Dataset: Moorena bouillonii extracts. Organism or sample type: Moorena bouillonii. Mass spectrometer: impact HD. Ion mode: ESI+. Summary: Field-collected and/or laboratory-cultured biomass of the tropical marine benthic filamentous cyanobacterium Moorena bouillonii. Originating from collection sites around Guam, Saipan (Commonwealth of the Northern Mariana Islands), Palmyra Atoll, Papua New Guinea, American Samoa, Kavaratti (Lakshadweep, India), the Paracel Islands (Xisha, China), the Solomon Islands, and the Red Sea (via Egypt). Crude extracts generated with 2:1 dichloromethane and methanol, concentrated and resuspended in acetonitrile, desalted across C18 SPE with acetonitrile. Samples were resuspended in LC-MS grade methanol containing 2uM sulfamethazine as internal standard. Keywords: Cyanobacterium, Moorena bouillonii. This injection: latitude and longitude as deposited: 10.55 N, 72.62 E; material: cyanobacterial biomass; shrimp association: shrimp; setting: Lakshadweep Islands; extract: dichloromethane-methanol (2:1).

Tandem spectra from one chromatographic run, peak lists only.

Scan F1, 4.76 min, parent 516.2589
362.297	100
363.301	24
398.275	80
399.279	18
400.273	22
444.303	42
445.307	11
480.281	20
481.284	4
482.279	5

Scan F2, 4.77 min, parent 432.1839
126.012	3
169.035	9
182.044	8
360.227	23
361.231	6
396.206	100
397.209	25
398.203	34
399.206	5
432.183	4

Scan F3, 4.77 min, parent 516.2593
362.298	75
363.301	17
398.276	100
399.279	23
400.274	27
401.276	5
444.304	32
445.308	7
480.281	23
481.285	7
482.279	7

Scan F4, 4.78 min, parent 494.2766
144.079	5
162.091	13
362.298	37
363.301	8
390.293	17
391.299	4
398.276	100
399.278	25
400.273	28
401.276	4
426.272	39
427.273	10
428.269	11
434.253	24
435.257	7
436.251	15
462.250	9
464.248	5

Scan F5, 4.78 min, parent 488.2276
334.266	8
370.243	100
371.244	22
372.242	21
373.243	4
398.272	7
406.221	91
407.225	27
408.219	62
409.223	9
410.209	3
417.122	3
452.249	7
485.107	5
485.339	6
488.228	11

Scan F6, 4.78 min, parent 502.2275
170.041	4
182.043	21
196.063	8
224.057	9
291.183	5
398.275	10
400.273	6
401.273	13
402.279	5
408.343	4
429.267	5
430.274	7
466.250	100
467.250	32
467.308	10
468.250	34
469.252	4
502.227	8

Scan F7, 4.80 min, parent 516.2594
362.297	41
363.301	9
398.275	100
399.279	23
400.273	28
401.277	4
444.304	19
445.307	4
480.281	24
481.283	6
482.279	7

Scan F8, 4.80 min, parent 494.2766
102.063	6
144.078	4
162.091	16
362.297	26
363.301	7
390.295	10
398.276	100
399.279	23
400.274	30
401.277	4
426.272	42
427.275	11
428.270	12
434.253	25
435.256	7
436.251	15
462.249	8
464.247	6

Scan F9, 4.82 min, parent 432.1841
126.011	3
169.035	10
182.044	9
360.227	21
361.231	5
396.206	100
397.209	26
398.203	32
399.206	5
432.183	4

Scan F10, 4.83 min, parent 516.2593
362.297	17
363.301	4
398.276	100
399.279	25
400.274	29
401.276	5
444.304	7
480.281	25
481.285	6
482.279	8

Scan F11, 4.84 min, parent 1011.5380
398.276	19
399.279	5
400.273	5
444.303	6
480.282	100
481.285	27
482.280	30
483.282	8
516.259	48
517.262	14
518.256	31
519.259	8
520.255	4

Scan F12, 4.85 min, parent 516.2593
362.297	10
398.276	100
399.279	25
400.273	29
401.277	5
480.281	23
481.285	6
482.279	7

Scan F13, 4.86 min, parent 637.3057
147.094	7
239.032	5
337.014	28
338.018	4
393.080	33
394.084	6
469.115	7
525.178	39
526.182	11
561.249	4
581.242	100
582.245	34
583.249	6
637.306	30

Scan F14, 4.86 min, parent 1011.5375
398.276	20
399.279	5
400.274	6
434.254	3
480.282	100
481.285	27
482.280	31
483.282	8
516.259	54
517.263	14
518.257	33
519.260	8
520.255	4

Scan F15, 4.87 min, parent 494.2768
102.063	5
144.078	3
162.091	13
362.298	7
398.276	100
399.279	24
400.274	28
401.276	4
426.272	41
427.275	10
428.270	11
434.253	26
435.257	7
436.251	17
462.249	10
464.247	7
494.276	4

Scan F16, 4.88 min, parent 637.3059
147.093	7
239.032	5
337.015	29
338.018	3
393.080	36
394.083	6
469.115	8
525.178	39
526.181	11
581.242	100
582.245	34
583.248	6
637.306	29

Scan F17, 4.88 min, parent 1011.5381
398.276	20
399.279	5
400.274	6
434.254	3
480.282	100
481.285	27
482.280	31
483.283	7
516.259	52
517.262	14
518.256	32
519.260	8
520.255	4

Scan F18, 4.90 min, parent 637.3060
147.094	8
239.031	5
337.015	38
338.018	5
393.080	41
394.083	7
469.114	9
525.178	43
526.181	11
581.242	100
582.245	34
583.249	7
637.305	27

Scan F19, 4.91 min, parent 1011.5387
398.276	20
399.280	5
400.274	6
434.254	3
480.282	100
481.285	27
482.280	31
483.282	7
516.259	53
517.263	14
518.257	32
519.259	8
520.255	5

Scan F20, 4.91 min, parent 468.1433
126.011	4
169.034	11
170.040	3
182.044	10
350.296	5
358.212	5
394.190	80
395.194	21
396.188	29
397.190	6
430.168	100
431.171	27
432.165	68
433.168	16
434.163	13
466.145	7
468.143	7

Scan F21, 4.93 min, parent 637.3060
147.094	8
239.032	5
337.015	36
338.018	4
393.080	40
394.083	7
469.114	9
525.178	41
526.181	11
581.242	100
582.245	33
583.248	6
637.305	27

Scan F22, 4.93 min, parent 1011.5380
398.276	20
399.279	5
400.274	6
434.254	3
480.282	100
481.285	26
482.280	30
483.282	7
516.259	50
517.262	13
518.256	31
519.260	8
520.255	4

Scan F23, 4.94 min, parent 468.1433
126.011	4
169.035	10
182.044	10
350.298	5
358.211	5
394.190	83
395.193	21
396.188	29
397.191	6
430.168	100
431.171	28
432.165	67
433.168	14
434.163	12
466.145	7
468.143	7

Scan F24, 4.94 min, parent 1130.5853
162.091	9
398.276	14
434.254	100
435.257	31
436.251	62
437.256	20
438.251	8
458.298	6
462.249	41
463.251	12
464.246	22
480.280	9
494.277	59
495.281	17
496.274	45
497.275	7
516.257	12
518.255	11

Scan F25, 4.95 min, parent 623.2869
393.964	12
413.971	9
415.967	8
455.983	11
475.990	13
477.986	22
531.237	29
532.241	11
540.004	60
549.249	7
550.255	13
551.261	13
558.014	18
559.233	21
560.236	9
605.275	33
606.279	16
623.286	100

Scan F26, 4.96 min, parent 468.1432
126.011	4
169.035	12
182.043	9
350.297	9
358.212	5
394.190	82
395.193	20
396.188	29
397.191	6
430.168	100
431.171	28
432.165	67
433.168	16
434.163	11
466.146	7
468.142	7

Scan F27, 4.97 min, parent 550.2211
396.260	36
397.264	8
398.259	10
432.238	100
433.241	26
434.235	53
435.238	10
436.233	5
468.217	4
478.266	15
479.269	5
480.263	5
514.243	33
515.248	8
516.241	19

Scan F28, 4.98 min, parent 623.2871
331.945	10
393.965	19
413.971	13
415.967	13
455.983	17
475.990	20
477.986	38
531.237	29
532.240	13
540.004	93
541.008	11
550.255	15
551.263	15
558.015	32
559.232	24
605.276	36
606.279	14
623.286	100

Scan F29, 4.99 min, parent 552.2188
355.061	4
396.260	38
397.263	10
398.257	12
432.238	100
433.241	28
434.235	65
435.239	16
436.234	9
470.212	4
478.266	16
479.269	5
480.263	4
514.243	32
515.247	8
516.240	22
517.244	5
518.239	4

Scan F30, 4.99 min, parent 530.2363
162.091	25
396.260	24
424.257	10
432.238	100
433.241	28
434.235	64
435.239	16
436.234	10
460.234	40
461.238	10
462.231	27
468.216	39
469.219	10
470.213	36
471.216	9
472.211	11
496.212	17
498.209	13

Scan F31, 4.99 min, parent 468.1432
159.967	16
169.036	9
182.044	9
350.295	17
370.242	7
394.192	70
395.193	23
396.187	22
396.261	10
430.168	100
431.170	23
432.164	71
432.237	24
432.303	40
433.169	18
433.307	8
434.163	12
434.237	17

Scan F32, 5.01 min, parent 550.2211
396.260	38
397.264	10
398.258	10
432.238	100
433.241	26
434.235	55
435.238	10
436.234	4
468.215	4
470.213	3
478.265	14
479.269	3
480.265	4
514.244	29
515.246	8
516.240	18

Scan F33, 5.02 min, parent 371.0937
73.013	24
91.027	8
149.022	11
167.034	7
250.951	6
266.985	47
267.988	9
268.967	28
269.968	6
281.039	12
283.017	10
284.998	100
285.998	24
286.997	10
299.050	36
300.050	10
303.009	11
355.061	10

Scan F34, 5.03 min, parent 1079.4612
432.238	17
433.241	5
434.236	10
468.216	4
470.213	3
478.266	9
514.244	100
515.247	26
516.242	60
517.244	14
518.240	9
550.221	56
551.224	16
552.219	53
553.222	13
554.216	14

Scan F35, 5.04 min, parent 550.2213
299.052	3
355.061	4
396.261	39
397.264	9
398.258	10
432.238	100
433.242	24
434.236	54
435.238	10
436.234	4
468.215	4
470.213	3
478.266	14
479.270	3
480.264	4
514.243	29
515.247	7
516.241	17

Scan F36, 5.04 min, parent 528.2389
102.062	6
162.091	21
396.260	23
397.264	6
424.256	10
432.238	100
433.241	27
434.235	55
435.239	10
460.234	42
461.237	11
462.232	22
468.215	38
469.219	10
470.212	37
496.211	16
498.209	15
528.238	7

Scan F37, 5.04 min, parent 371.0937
73.013	20
91.027	7
149.021	8
167.034	9
266.985	45
267.984	10
268.966	27
269.966	7
281.037	12
283.018	12
284.997	100
285.998	24
286.995	12
299.049	38
300.051	9
301.050	4
303.009	11
355.062	8

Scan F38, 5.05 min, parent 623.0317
289.932	5
331.944	9
351.952	7
353.947	4
393.964	18
395.960	4
413.971	10
415.967	11
455.983	14
457.979	5
475.990	19
477.986	30
478.985	4
540.004	80
541.005	9
558.015	28
581.310	5
623.031	100

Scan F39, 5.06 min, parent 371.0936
73.013	36
91.027	8
149.021	11
167.034	12
250.953	6
266.986	46
267.987	8
268.967	35
269.966	7
281.038	12
283.017	12
284.998	100
285.997	24
286.996	14
299.050	42
300.050	11
303.010	10
355.061	8

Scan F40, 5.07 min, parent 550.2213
223.047	6
284.998	4
299.050	4
355.061	7
396.260	36
397.263	9
398.258	10
432.238	100
433.241	25
434.236	55
435.239	10
436.234	4
468.216	4
478.266	16
480.264	4
514.244	32
515.247	8
516.241	18

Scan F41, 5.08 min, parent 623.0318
289.932	5
331.945	8
351.952	6
353.948	4
393.964	17
413.972	11
415.966	10
455.983	16
457.977	5
475.990	16
477.985	29
540.004	79
541.007	8
550.256	5
558.014	25
581.312	7
623.032	100

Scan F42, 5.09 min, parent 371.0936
73.014	28
91.027	9
149.022	8
167.035	12
225.028	8
266.986	47
267.986	11
268.966	29
269.965	8
281.039	15
283.019	15
284.998	100
285.998	23
286.995	12
299.049	43
300.051	9
303.009	10
355.060	8

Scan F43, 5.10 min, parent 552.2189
223.047	79
224.048	13
225.027	46
266.986	14
281.039	20
284.998	49
299.050	66
300.052	15
355.061	100
356.062	25
357.059	10
371.094	16
396.260	22
432.238	61
433.241	16
434.236	39
514.243	18
516.240	12

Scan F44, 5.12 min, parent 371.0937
73.013	34
91.026	10
149.022	8
167.033	12
250.953	7
266.986	49
267.986	12
268.966	30
269.966	7
281.039	15
283.021	12
284.998	100
285.998	23
286.996	19
299.051	43
300.051	10
303.008	11
355.064	8

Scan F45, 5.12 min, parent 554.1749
73.013	12
207.015	12
223.047	89
224.048	21
225.027	60
266.986	18
281.038	20
284.998	55
285.998	13
299.051	75
300.050	22
301.049	11
355.061	100
356.062	36
357.060	20
371.093	17
432.238	10
434.235	26

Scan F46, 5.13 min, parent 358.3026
69.036	9
73.012	5
105.042	100
106.045	17
122.072	12
285.996	6
358.302	30

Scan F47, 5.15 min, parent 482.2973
364.313	93
365.317	25
400.291	100
401.295	27
402.289	33
403.291	5
405.255	5
446.319	16
447.320	4
482.296	5

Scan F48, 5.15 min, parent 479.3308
364.313	69
365.317	9
400.291	100
401.295	15
402.289	8
405.255	5
446.318	7

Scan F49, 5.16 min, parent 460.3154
102.062	6
144.078	5
162.091	16
364.313	55
365.316	15
386.276	4
392.309	20
393.313	5
400.291	100
401.295	27
402.289	33
403.292	6
408.241	5
428.287	38
429.291	12
430.285	13
460.315	6

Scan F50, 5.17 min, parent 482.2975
364.313	35
365.317	8
400.292	100
401.295	26
402.289	33
403.293	6
446.319	4
482.297	5

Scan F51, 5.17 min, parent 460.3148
102.063	6
144.078	4
162.091	14
364.313	29
365.317	7
386.276	3
392.310	10
400.292	100
401.295	28
402.290	36
403.292	5
408.243	3
428.287	36
429.291	11
430.285	14
460.314	6

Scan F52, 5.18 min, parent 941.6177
364.313	4
400.292	38
401.294	10
402.289	12
446.320	14
447.323	3
482.297	100
483.300	26
484.295	29
485.298	6

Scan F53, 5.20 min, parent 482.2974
364.313	23
365.317	6
400.291	100
401.295	27
402.289	33
403.292	5
482.296	6

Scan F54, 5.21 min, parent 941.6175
400.292	39
401.294	9
402.289	11
446.319	8
482.297	100
483.301	26
484.295	29
485.299	7

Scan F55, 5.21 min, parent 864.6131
400.291	11
401.295	3
402.290	4
405.292	100
406.294	26
407.298	4
482.297	22
483.300	7
484.294	7

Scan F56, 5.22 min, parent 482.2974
364.313	16
365.317	4
400.291	100
401.295	26
402.289	32
403.292	6
482.297	5

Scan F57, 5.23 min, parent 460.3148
102.062	6
144.079	4
162.091	13
364.313	20
365.317	5
386.275	3
392.309	6
400.291	100
401.294	28
402.289	34
403.292	5
428.287	39
429.291	12
430.285	13
460.314	5

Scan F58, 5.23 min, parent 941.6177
400.292	42
401.295	11
402.289	13
446.320	9
482.297	100
483.300	26
484.295	30
485.298	7

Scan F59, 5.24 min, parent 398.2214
126.011	8
168.027	4
169.035	17
170.040	3
182.044	11
304.199	4
362.243	100
363.246	22
364.242	5
364.312	9
398.221	76

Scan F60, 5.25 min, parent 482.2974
364.314	22
365.317	5
400.292	100
401.295	27
402.289	34
403.292	6
482.298	5

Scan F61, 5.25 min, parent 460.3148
102.062	6
144.078	5
162.091	13
364.313	25
365.317	6
386.275	3
392.309	8
400.291	100
401.295	29
402.289	36
403.293	5
428.287	38
429.291	11
430.285	13
460.314	6

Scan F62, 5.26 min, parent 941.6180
364.313	4
400.292	42
401.295	10
402.290	13
446.320	16
447.323	4
482.297	100
483.301	27
484.295	31
485.298	7

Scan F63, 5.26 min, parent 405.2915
335.271	1
359.242	2
364.255	1
364.312	4
365.244	1
365.315	4
366.324	1
370.244	4
372.246	1
402.221	1
402.289	16
403.222	2
403.291	11
405.291	100

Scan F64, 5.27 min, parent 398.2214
126.012	9
168.027	4
169.034	16
170.040	4
182.044	9
304.200	4
362.243	100
363.246	24
364.243	5
364.313	13
398.221	71

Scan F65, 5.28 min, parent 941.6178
364.314	9
400.292	46
401.295	11
402.289	14
403.292	3
446.320	35
447.323	9
482.297	100
483.301	26
484.295	31
485.298	7

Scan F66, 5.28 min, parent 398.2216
126.012	7
168.026	3
169.035	15
170.040	3
182.043	11
304.198	4
362.243	100
363.246	23
364.242	5
364.313	12
398.221	74

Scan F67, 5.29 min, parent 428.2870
97.037	7
107.056	7
109.037	7
109.074	7
121.074	7
123.017	6
161.114	5
175.128	5
311.285	6
314.194	5
315.198	8
365.320	5
370.240	5
392.310	100
393.309	26
396.201	6
428.286	39

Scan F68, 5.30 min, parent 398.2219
111.993	3
113.002	2
126.012	13
168.027	4
169.035	17
170.043	3
182.044	10
210.078	2
304.198	5
340.178	4
362.244	71
363.246	15
364.246	3
364.314	22
365.314	3
398.221	100

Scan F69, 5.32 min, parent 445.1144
73.012	4
116.043	4
147.043	4
148.074	3
149.022	8
167.033	9
225.027	8
324.973	4
341.011	5
359.019	20
360.021	3
364.313	100
365.316	28

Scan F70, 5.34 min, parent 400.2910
143.069	4
362.243	4
364.313	100
365.318	19
398.225	4
400.291	15

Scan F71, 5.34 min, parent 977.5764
364.314	17
365.315	4
434.255	11
436.252	5
446.320	100
447.323	26
448.325	4
480.283	4
482.297	38
483.300	11
484.296	12
516.259	29
517.263	7
518.256	19
519.260	5

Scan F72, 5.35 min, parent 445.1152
116.043	3
148.073	3
149.022	7
167.035	5
225.028	6
341.007	6
359.020	10
364.313	100
365.317	29

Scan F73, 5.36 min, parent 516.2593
398.276	55
399.280	15
400.273	17
434.254	100
435.258	26
436.251	59
437.255	9
438.250	4
480.280	7
516.257	8

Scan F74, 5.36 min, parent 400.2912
364.314	100
365.318	22
400.291	16
